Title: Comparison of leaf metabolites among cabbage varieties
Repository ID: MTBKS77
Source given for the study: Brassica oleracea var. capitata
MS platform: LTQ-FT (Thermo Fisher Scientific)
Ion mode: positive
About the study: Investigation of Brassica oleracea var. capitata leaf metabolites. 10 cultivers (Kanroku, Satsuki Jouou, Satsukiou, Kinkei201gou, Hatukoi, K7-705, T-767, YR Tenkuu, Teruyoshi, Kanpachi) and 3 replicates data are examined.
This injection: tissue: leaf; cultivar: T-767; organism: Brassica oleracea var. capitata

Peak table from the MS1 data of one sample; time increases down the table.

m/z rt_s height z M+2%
381.035 1046 2.4e4 - -
195.087 1048 1.2e4 - -
469.339 1048 7.7e3 - -
1118.763 1048 7.6e3 1 -
378.039 1049 3.6e4 - -
382.029 1049 2.1e4 - -
142.097 1049 8.0e3 - -
549.181 1053 2.5e4 - -
143.118 1053 9.7e3 - -
224.185 1056 1.8e4 - -
294.263 1056 1.4e4 - -
195.087 1056 1.2e4 - -
382.029 1058 1.9e4 - -
249.206 1058 1.7e4 - -
811.904 1058 1.6e4 - -
380.036 1058 1.2e4 - -
377.046 1058 7.9e3 - -
469.353 1060 4.0e4 - -
685.269 1060 3.2e4 - -
374.144 1060 2.7e4 - -
702.265 1060 1.6e4 - -
319.149 1060 1.5e4 - -
195.065 1060 1.0e4 - -
172.133 1060 6.8e3 - -
876.239 1064 1.3e4 - -
876.212 1064 1.1e4 - -
495.114 1064 9.1e3 - -
198.185 1066 1.4e4 - -
466.095 1066 1.2e4 - -
1118.789 1068 6.4e3 - -
818.411 1071 1.9e4 - -
249.206 1071 1.7e4 - -
1118.647 1071 1.5e4 - -
239.212 1071 7.8e3 - -
378.016 1073 4.2e3 - -
249.087 1077 2.5e4 - -
470.356 1077 2.0e4 - -
224.011 1077 9.1e3 - -
611.263 1077 9.0e3 - -
811.918 1078 3.4e4 - -
551.852 1078 1.3e4 - -
224.185 1080 2.3e4 - -
235.173 1080 4.6e3 - -
818.913 1082 1.5e4 - -
541.280 1082 1.4e4 - -
198.185 1082 1.1e4 - -
469.337 1082 6.9e3 - -
249.201 1082 4.7e3 - -
378.039 1085 3.4e4 - -
1146.752 1085 2.1e4 - -
551.351 1085 2.1e4 - -
810.451 1085 8.3e3 - -
195.087 1087 1.4e4 - -
407.101 1087 1.2e4 - -
407.094 1087 9.5e3 - -
381.035 1089 2.5e4 - -
249.206 1090 1.8e4 - -
1121.728 1090 1.7e4 - -
198.184 1090 6.9e3 - -
1120.647 1090 6.2e3 - -
386.047 1092 2.9e4 - -
1139.649 1092 1.0e4 1 -
386.041 1094 2.1e4 - -
819.415 1094 7.5e3 - -
1125.684 1096 1.2e4 - -
610.304 1096 8.8e3 - -
382.029 1099 1.6e4 - -
339.105 1100 3.2e4 - -
381.035 1100 2.3e4 - -
339.100 1100 2.0e4 - -
610.273 1100 2.0e4 - -
309.997 1100 1.3e4 - -
379.034 1100 1.2e4 - -
223.611 1100 1.1e4 - -
143.118 1100 9.0e3 - -
810.954 1100 5.6e3 - -
387.128 1102 1.2e4 - -
356.134 1102 1.2e4 - -
380.036 1104 1.4e4 - -
308.000 1104 1.4e4 - -
198.185 1105 1.9e4 - -
344.115 1105 1.6e4 - -
391.284 1105 9.7e3 - -
142.097 1105 9.3e3 - -
224.185 1107 1.9e4 - -
641.269 1107 9.8e3 - -
495.113 1108 9.3e3 - -
611.277 1108 6.3e3 - -
344.116 1109 3.9e4 - -
458.126 1109 2.5e4 - -
355.094 1109 2.1e4 - -
876.239 1109 9.8e3 - -
372.128 1112 3.7e4 - -
355.099 1112 2.7e4 - -
224.185 1112 1.6e4 - -
406.164 1114 1.3e4 - -
1101.733 1114 1.1e4 - -
223.610 1114 1.1e4 - -
700.249 1117 2.9e4 - -
324.207 1117 1.1e4 - -
399.131 1123 2.8e4 - -
1049.450 1123 2.2e4 2 -
877.174 1123 2.0e4 - -
195.087 1123 1.5e4 - -
1104.706 1123 1.4e4 - -
143.118 1123 1.1e4 - -
574.024 1126 2.9e4 - -
877.145 1126 2.7e4 - -
549.042 1126 2.0e4 - -
479.064 1126 1.5e4 - -
207.159 1126 7.7e3 - -
1495.746 1128 1.4e4 - -
377.047 1132 6.1e3 - -
369.117 1134 3.9e4 - -
378.039 1136 3.5e4 - -
457.114 1136 2.5e4 - -
387.119 1138 1.5e4 - -
369.110 1138 1.0e4 - -
810.452 1138 7.8e3 - -
143.117 1138 6.1e3 - -
556.184 1140 2.1e4 - -
294.263 1140 1.4e4 - -
1102.765 1140 5.0e3 - -
470.165 1142 3.3e4 - -
358.094 1142 2.6e4 - -
469.347 1142 7.7e3 - -
249.206 1144 1.7e4 - -
1119.648 1144 1.4e4 - -
142.097 1144 6.9e3 - -
609.234 1144 6.0e3 - -
381.035 1147 2.5e4 - -
382.029 1147 1.9e4 - -
143.118 1147 1.2e4 - -
236.185 1147 8.0e3 - -
551.351 1148 2.2e4 - -
476.213 1148 1.3e4 - -
391.284 1148 1.0e4 - -
904.288 1152 1.4e4 - -
382.029 1152 1.4e4 - -
811.400 1154 3.0e4 - -
551.852 1154 1.5e4 - -
198.185 1154 1.3e4 - -
223.610 1154 1.1e4 - -
810.954 1154 1.0e4 - -
610.305 1154 8.2e3 - -
199.029 1156 1.1e4 - -
225.075 1158 3.1e4 - -
570.217 1158 1.9e4 - -
387.128 1160 3.1e4 - -
790.259 1160 2.6e4 - -
1003.475 1160 2.1e4 2 -
1125.684 1160 1.7e4 - -
380.038 1160 1.2e4 - -
1123.602 1160 8.5e3 - -
378.018 1160 6.8e3 - -
995.401 1162 3.2e4 1 -
790.236 1162 3.0e4 - -
266.102 1162 1.8e4 - -
225.072 1162 1.0e4 - -
223.604 1162 8.8e3 - -
172.133 1162 6.7e3 - -
249.206 1163 2.3e4 - -
198.185 1165 1.5e4 - -
610.295 1165 9.6e3 - -
294.264 1167 1.2e4 - -
515.223 1169 2.3e4 - -
387.197 1169 1.9e4 - -
1495.751 1171 1.6e4 - -
142.097 1174 9.5e3 - -
610.273 1176 2.2e4 - -
469.362 1176 5.5e3 - -
811.900 1178 9.8e3 - -
1119.764 1180 6.8e3 - -
376.020 1180 5.9e3 - -
249.206 1181 1.9e4 - -
282.279 1181 7.4e3 - -
224.185 1183 1.8e4 - -
223.604 1183 8.1e3 - -
470.356 1185 2.7e4 - -
387.128 1185 2.7e4 - -
382.029 1185 1.8e4 - -
810.953 1185 7.0e3 - -
540.593 1185 6.6e3 - -
811.878 1185 4.9e3 - -
1147.755 1188 2.1e4 - -
309.997 1188 1.2e4 - -
195.088 1190 1.6e4 - -
143.118 1190 9.6e3 - -
812.418 1192 1.3e4 - -
818.394 1192 5.4e3 - -
556.105 1194 3.8e4 - -
249.206 1194 1.7e4 - -
381.035 1196 2.4e4 - -
551.351 1196 2.1e4 - -
382.029 1196 2.0e4 - -
1121.730 1196 1.5e4 - -
294.263 1196 1.3e4 - -
391.283 1196 6.7e3 - -
195.087 1197 1.2e4 - -
493.116 1197 6.7e3 - -
224.185 1199 1.9e4 - -
1102.622 1199 8.3e3 - -
381.031 1199 6.6e3 - -
308.000 1202 1.1e4 - -
540.928 1202 7.0e3 - -
531.109 1204 3.6e4 - -
470.356 1204 2.1e4 - -
199.029 1204 1.2e4 - -
382.029 1206 1.7e4 - -
1146.751 1210 2.6e4 - -
469.339 1210 7.0e3 - -
376.022 1210 6.4e3 - -
308.000 1212 1.6e4 - -
818.913 1214 1.7e4 - -
810.451 1214 8.9e3 - -
324.207 1214 8.7e3 - -
1118.764 1214 8.1e3 1 -
811.439 1217 9.3e3 - -
195.087 1219 1.2e4 - -
726.359 1222 1.2e4 - -
540.593 1222 1.0e4 - -
1140.653 1222 7.5e3 - -
267.236 1222 7.4e3 - -
308.104 1224 2.6e4 - -
308.100 1224 2.0e4 - -
380.036 1224 1.3e4 - -
224.185 1226 2.2e4 - -
772.250 1226 2.1e4 - -
772.228 1226 1.8e4 - -
249.206 1226 1.7e4 - -
369.118 1228 3.8e4 - -
251.080 1228 3.3e4 - -
531.171 1228 2.3e4 - -
541.280 1231 2.0e4 - -
812.419 1231 1.1e4 - -
513.131 1234 3.2e4 - -
810.955 1234 9.1e3 - -
1102.623 1234 8.2e3 - -
199.028 1234 6.3e3 - -
377.046 1236 9.0e3 - -
610.305 1236 7.3e3 - -
172.133 1236 7.1e3 - -
654.260 1240 1.7e4 - -
381.035 1242 2.4e4 - -
379.044 1242 6.1e3 - -
382.029 1245 2.1e4 - -
224.185 1245 2.0e4 - -
294.263 1245 1.3e4 - -
1119.649 1245 1.2e4 - -
543.127 1247 1.7e4 - -
198.185 1247 1.4e4 - -
610.210 1247 1.4e4 - -
195.087 1247 1.3e4 - -
266.235 1247 7.3e3 - -
469.360 1247 6.4e3 - -
249.206 1249 2.1e4 - -
1495.741 1249 1.6e4 - -
469.339 1249 5.5e3 - -
1120.656 1250 6.3e3 - -
1119.767 1252 5.6e3 - -
376.021 1252 4.7e3 - -
195.087 1256 1.4e4 - -
294.264 1256 1.3e4 - -
324.206 1256 8.9e3 - -
437.159 1259 2.7e4 - -
493.116 1259 1.3e4 - -
811.878 1259 6.5e3 - -
142.097 1260 9.8e3 - -
1123.600 1260 7.6e3 - -
495.114 1262 1.7e4 - -
812.415 1262 1.5e4 - -
1080.355 1264 3.5e4 1 -
811.902 1264 1.2e4 - -
223.611 1264 9.3e3 - -
381.035 1266 2.2e4 - -
249.206 1266 1.7e4 - -
391.284 1266 1.2e4 - -
1140.653 1266 8.2e3 - -
224.012 1266 6.9e3 - -
1111.368 1267 3.6e4 - -
869.222 1267 1.7e4 - -
198.185 1267 1.3e4 - -
1101.767 1267 7.2e3 - -
811.440 1267 7.1e3 - -
369.118 1269 2.7e4 - -
382.029 1269 1.9e4 - -
202.089 1269 1.5e4 - -
380.036 1269 1.4e4 - -
540.604 1269 1.0e4 - -
224.186 1272 1.5e4 - -
195.087 1272 9.8e3 - -
199.029 1274 1.0e4 - -
143.118 1276 1.1e4 - -
380.022 1278 1.9e4 - -
609.144 1278 5.6e3 - -
142.097 1280 1.2e4 - -
249.206 1282 2.1e4 - -
540.592 1282 7.9e3 - -
610.305 1286 8.7e3 - -
224.012 1286 7.8e3 - -
195.087 1288 1.5e4 - -
1121.730 1288 1.4e4 - -
223.607 1288 9.5e3 - -
812.418 1288 9.4e3 - -
143.117 1288 8.8e3 - -
609.235 1288 8.4e3 - -
212.118 1290 2.9e4 - -
446.291 1290 1.5e4 - -
810.452 1290 7.4e3 - -
309.997 1292 1.0e4 - -
541.281 1294 2.2e4 - -
818.396 1294 7.6e3 - -
224.185 1300 1.9e4 - -
811.902 1300 1.6e4 - -
551.852 1300 1.4e4 - -
199.029 1300 9.0e3 - -
143.118 1302 9.6e3 - -
470.356 1304 2.2e4 - -
294.264 1304 1.3e4 - -
223.603 1306 6.3e3 - -
469.339 1308 8.3e3 - -
143.118 1310 1.1e4 - -
199.029 1310 9.6e3 - -
611.263 1310 7.3e3 - -
1123.597 1312 7.8e3 - -
378.017 1312 5.4e3 - -
224.185 1314 2.2e4 - -
811.878 1314 1.2e4 - -
1146.752 1316 2.3e4 - -
1132.736 1316 9.9e3 - -
382.029 1318 2.0e4 - -
198.185 1318 1.4e4 - -
249.201 1320 7.2e3 - -
834.408 1320 7.1e3 - -
378.039 1322 3.8e4 - -
726.359 1322 1.9e4 - -
249.206 1322 1.8e4 - -
1102.623 1322 1.1e4 - -
1120.648 1322 5.9e3 - -
470.356 1324 2.6e4 - -
381.035 1329 2.5e4 - -
164.019 1331 2.4e4 - -
810.937 1331 1.6e4 - -
1101.734 1331 8.9e3 - -
1118.765 1331 6.8e3 - -
309.997 1332 1.3e4 - -
223.604 1332 1.1e4 - -
143.118 1332 8.5e3 - -
610.304 1332 8.0e3 - -
610.273 1334 2.1e4 - -
198.185 1338 1.2e4 - -
610.294 1339 1.1e4 - -
380.041 1339 8.4e3 - -
811.401 1342 3.0e4 - -
195.087 1342 1.4e4 - -
142.097 1342 1.3e4 - -
1123.597 1342 9.2e3 - -
381.035 1344 2.3e4 - -
1139.651 1346 1.5e4 - -
224.011 1346 7.6e3 - -
378.018 1346 6.5e3 - -
224.185 1348 2.1e4 - -
381.035 1350 2.4e4 - -
199.029 1350 1.5e4 - -
379.043 1350 6.5e3 - -
294.263 1351 1.2e4 - -
1140.652 1351 1.2e4 - -
1104.702 1353 1.0e4 - -
249.206 1356 1.8e4 - -
811.878 1356 8.3e3 - -
1132.740 1356 8.2e3 - -
310.061 1360 1.6e4 - -
1118.764 1360 8.3e3 - -
609.234 1360 6.6e3 - -
493.116 1361 1.4e4 - -
267.236 1361 9.6e3 - -
381.035 1363 2.4e4 - -
239.211 1363 1.1e4 - -
811.440 1363 9.1e3 - -
495.113 1364 1.4e4 - -
307.099 1371 2.3e4 - -
811.899 1371 9.4e3 - -
810.452 1371 8.8e3 - -
377.048 1371 8.5e3 - -
818.397 1373 6.1e3 - -
1495.721 1375 1.8e4 - -
610.304 1375 9.8e3 - -
1124.605 1375 9.1e3 - -
500.177 1376 2.1e4 - -
716.229 1376 1.9e4 - -
914.350 1376 1.8e4 - -
351.154 1376 1.4e4 - -
962.959 1376 1.3e4 2 -
394.110 1376 1.3e4 - -
223.608 1376 1.2e4 - -
469.363 1376 7.0e3 - -
249.206 1378 2.3e4 - -
224.185 1378 2.0e4 - -
914.318 1378 1.8e4 - -
810.953 1378 8.8e3 - -
